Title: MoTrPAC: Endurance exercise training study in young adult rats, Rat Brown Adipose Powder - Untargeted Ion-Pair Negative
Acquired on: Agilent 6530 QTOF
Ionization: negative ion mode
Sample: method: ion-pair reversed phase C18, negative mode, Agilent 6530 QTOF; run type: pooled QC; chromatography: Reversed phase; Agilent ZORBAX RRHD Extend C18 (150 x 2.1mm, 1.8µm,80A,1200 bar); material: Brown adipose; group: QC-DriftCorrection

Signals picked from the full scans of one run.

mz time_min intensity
580.986 2.65 3.7e3
562.987 2.65 3.6e3
296.900 2.65 3.5e3
592.937 2.65 3.1e3
492.943 2.65 3.1e3
394.961 2.65 2.9e3
734.926 2.65 2.7e3
658.943 2.65 2.6e3
632.957 2.65 2.5e3
390.860 2.65 2.3e3
374.925 2.65 2.3e3
480.985 2.66 7.3e3
232.869 2.66 5.1e3
511.951 2.66 3.6e3
429.949 2.66 3.4e3
674.941 2.66 2.5e3
518.952 2.66 2.5e3
450.923 2.66 2.5e3
392.965 2.68 7.4e3
505.000 2.68 3.6e3
598.955 2.68 3.4e3
478.983 2.68 2.6e3
552.885 2.68 2.3e3
652.926 2.68 2.3e3
532.924 2.70 3.3e3
435.965 2.70 2.5e3
494.937 2.70 2.3e3
580.931 2.70 2.2e3
576.939 2.71 3.5e3
534.922 2.71 2.9e3
550.890 2.71 2.5e3
514.957 2.71 2.3e3
656.943 2.75 2.3e3
368.923 2.80 2.8e3
982.003 2.81 3.1e3
414.985 2.90 2.2e3
305.023 3.01 4.9e3
327.005 3.01 3.2e3
369.053 3.03 2.6e3
409.007 3.05 2.3e3
129.061 3.06 6.9e3
287.050 3.08 3.9e3
387.117 3.10 5.4e3
290.002 3.11 2.7e3
492.946 3.18 2.9e3
216.854 3.20 1.1e4
452.918 3.20 2.3e3
440.968 3.26 2.9e3
536.920 3.26 2.3e3
516.955 3.28 5.4e3
492.941 3.28 2.5e3
318.975 3.29 3.0e3
576.932 3.29 2.5e3
494.935 3.29 2.4e3
422.997 3.31 5.9e3
434.951 3.31 5.0e3
482.982 3.31 2.7e3
576.937 3.31 2.5e3
592.940 3.33 2.5e3
534.923 3.34 3.3e3
435.964 3.34 2.5e3
498.983 3.41 5.7e3
505.000 3.41 3.1e3
334.977 3.41 2.7e3
340.994 3.43 4.1e3
189.957 3.43 2.9e3
347.946 3.44 3.1e3
251.974 3.44 2.3e3
249.978 3.48 5.2e3
158.939 3.56 1.1e4
365.919 3.56 3.9e3
410.938 3.56 2.7e3
412.934 3.56 2.5e3
529.924 3.58 2.9e3
232.975 3.58 2.6e3
291.989 3.59 6.6e3
267.935 3.59 4.2e3
447.921 3.59 3.0e3
352.948 3.61 2.7e3
574.946 3.61 2.4e3
429.949 3.63 3.3e3
118.926 3.63 2.8e3
416.979 3.64 3.9e3
176.988 3.64 2.5e3
349.077 3.68 4.1e3
443.035 3.68 4.0e3
425.063 3.68 3.3e3
535.154 3.69 2.7e3
385.010 3.69 2.5e3
326.016 3.69 2.4e3
436.108 3.71 5.7e3
366.999 3.73 4.4e3
522.063 3.73 3.2e3
540.034 3.73 2.8e3
261.987 3.73 2.5e3
722.027 3.73 2.5e3
359.044 3.73 2.4e3
707.064 3.73 2.3e3
102.056 3.74 3.9e3
349.019 3.76 8.8e3
